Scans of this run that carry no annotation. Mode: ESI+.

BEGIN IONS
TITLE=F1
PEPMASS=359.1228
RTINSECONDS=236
105.0461 63
120.0499 70
125.0770 75
131.0202 57
142.0686 65
157.0546 58
161.1240 84
172.0247 87
176.0633 43
177.0675 75
191.0673 47
202.0542 95
215.0959 39
217.0191 54
230.1132 92
255.0629 67
255.0933 43
289.0938 100
302.1534 65
END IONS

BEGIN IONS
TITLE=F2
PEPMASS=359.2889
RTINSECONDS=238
98.0454 57
98.0517 83
98.0580 61
102.0539 80
113.1108 71
119.0499 100
135.0196 61
139.1091 71
165.0251 65
167.0219 90
177.9476 66
181.0363 38
191.0585 87
207.0318 88
214.1376 68
241.0500 56
257.1057 57
294.0935 68
END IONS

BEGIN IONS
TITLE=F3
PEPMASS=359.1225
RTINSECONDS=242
111.9721 75
125.0770 83
149.1107 71
160.0857 65
164.0638 100
183.9534 70
184.0827 55
207.0775 56
221.0515 42
225.9986 58
231.0583 74
237.0338 70
242.1359 86
272.0844 73
330.2914 45
END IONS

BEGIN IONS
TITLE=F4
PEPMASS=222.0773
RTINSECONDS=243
95.0748 20
95.0810 58
95.0872 67
95.0934 41
95.0996 16
103.0572 100
110.0516 57
117.9782 75
119.0083 77
145.9633 53
164.8864 16
197.0213 71
END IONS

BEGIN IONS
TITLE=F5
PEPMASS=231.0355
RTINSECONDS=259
121.0051 85
125.0557 29
127.0165 85
131.0856 75
135.0270 100
138.0101 92
155.0790 47
175.0450 34
229.1123 89
END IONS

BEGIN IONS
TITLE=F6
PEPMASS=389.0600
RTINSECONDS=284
129.0502 56
130.0406 45
159.0347 36
180.1231 50
181.1132 41
219.1011 100
230.1517 21
233.0902 53
239.9961 24
271.1318 25
283.1529 46
293.0379 63
332.0366 77
343.0397 21
END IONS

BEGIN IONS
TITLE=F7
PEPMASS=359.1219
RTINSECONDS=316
114.0109 42
125.0699 61
142.0383 100
142.0761 71
153.0530 63
181.0534 71
188.9225 59
229.0739 43
249.1034 71
252.1399 94
253.1595 81
258.9830 95
262.1200 48
279.1381 69
310.1098 48
323.0367 63
END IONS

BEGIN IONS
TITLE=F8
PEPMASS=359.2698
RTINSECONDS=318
121.0680 72
137.0344 67
139.0866 43
145.0286 52
151.0637 100
159.0428 36
159.0828 69
169.0224 51
193.0830 53
197.1104 78
222.0820 42
245.1596 61
251.1525 41
260.9902 69
295.0091 72
315.0843 54
END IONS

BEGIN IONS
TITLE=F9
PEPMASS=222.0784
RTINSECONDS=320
103.0508 44
105.0006 82
105.0526 55
121.0051 68
121.0261 98
132.0399 100
162.0444 100
189.0098 67
205.0626 62
END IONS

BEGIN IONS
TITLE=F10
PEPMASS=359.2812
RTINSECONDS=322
124.0209 69
139.9644 57
145.1051 31
147.0626 100
151.0403 67
161.1401 55
169.0307 82
171.1179 42
173.9627 47
182.0375 62
183.0329 60
197.0124 64
197.1015 37
217.0939 63
224.1406 56
245.1099 51
253.0887 71
273.0700 31
303.0925 33
END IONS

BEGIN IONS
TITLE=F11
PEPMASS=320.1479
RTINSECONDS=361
102.1373 39
121.0750 70
147.0857 100
157.0944 20
161.8423 80
177.0422 62
227.0884 90
END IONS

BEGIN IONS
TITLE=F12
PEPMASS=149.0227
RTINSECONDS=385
136.0918 100
END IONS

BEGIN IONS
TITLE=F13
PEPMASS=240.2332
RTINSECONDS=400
97.9574 35
97.9637 61
97.9700 48
103.0314 100
111.0667 51
118.0127 49
128.9348 37
133.0343 63
148.0501 71
148.0810 95
205.0717 87
237.1316 84
END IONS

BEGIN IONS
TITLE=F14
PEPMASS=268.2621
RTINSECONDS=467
131.0856 46
143.0848 100
198.1283 81
END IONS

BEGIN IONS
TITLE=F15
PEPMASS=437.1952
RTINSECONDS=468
120.0638 34
171.0598 100
181.0876 67
211.1369 76
265.1519 51
267.1620 76
303.1036 85
303.1368 58
310.2328 32
337.2650 52
355.2030 62
411.4837 21
END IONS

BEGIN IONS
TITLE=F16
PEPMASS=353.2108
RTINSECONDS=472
99.0859 42
99.0922 86
99.0985 80
99.1048 36
122.0694 92
158.0032 91
197.1372 56
223.0010 22
228.0369 39
237.0925 100
271.0796 27
END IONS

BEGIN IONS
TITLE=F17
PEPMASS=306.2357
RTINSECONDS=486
137.0641 93
198.1283 100
END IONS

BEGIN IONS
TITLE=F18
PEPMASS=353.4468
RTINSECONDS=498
121.0890 58
121.0960 100
121.1029 82
121.1099 41
121.1169 20
121.1239 14
268.3156 11
END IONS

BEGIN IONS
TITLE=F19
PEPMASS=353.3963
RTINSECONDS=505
98.8710 14
98.8773 14
113.1040 100
339.7773 37
END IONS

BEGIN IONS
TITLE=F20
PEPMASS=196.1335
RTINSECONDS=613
116.0613 100
137.0790 78
166.0875 61
END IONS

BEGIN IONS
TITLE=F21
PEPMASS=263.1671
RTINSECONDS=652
95.0315 35
95.0377 58
95.0439 46
95.0500 19
119.0845 48
122.0624 51
123.0608 84
137.0493 48
151.0481 100
157.0626 39
160.1018 64
161.0595 86
164.0475 94
168.0330 29
200.8553 57
END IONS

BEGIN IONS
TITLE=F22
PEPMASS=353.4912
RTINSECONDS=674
131.1002 12
157.9952 52
158.9947 53
185.0059 22
203.0123 45
222.0346 100
224.0170 44
END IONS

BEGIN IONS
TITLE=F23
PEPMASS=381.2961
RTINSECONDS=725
149.1263 74
203.0304 100
264.1084 35
278.0463 72
313.2381 43
364.3464 85
END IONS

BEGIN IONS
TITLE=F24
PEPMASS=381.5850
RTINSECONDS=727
124.9350 13
125.1054 85
148.9712 100
163.1458 29
335.2966 74
368.2605 59
378.1989 51
END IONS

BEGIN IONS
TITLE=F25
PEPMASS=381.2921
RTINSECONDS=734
158.1389 78
163.0809 100
177.2282 40
200.2077 76
207.1507 92
379.2001 95
END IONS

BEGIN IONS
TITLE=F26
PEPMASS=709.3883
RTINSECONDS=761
133.0051 62
179.1357 66
184.8850 70
253.9585 66
302.7609 50
311.1620 78
331.0883 100
339.1922 84
405.2973 54
419.0551 74
446.9639 95
548.7055 69
608.4020 72
641.5036 61
694.6149 53
END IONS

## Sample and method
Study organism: Fungi
Mass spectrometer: micrOTOF
Preparation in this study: Crude extracts of fungal pure cultures analysed by UPLC-HR-ESI-MS/MS on a micrOTOF instrument.
Setting: root endosphere of plants, Europe
Material: crude extract of pure culture
Method: UPLC-HR-ESI-MS/MS micrOTOF
Study: Metabolomics-based chemotaxonomy of root endophytic fungi - UPLC-HR-ESI-MS/MS dataset
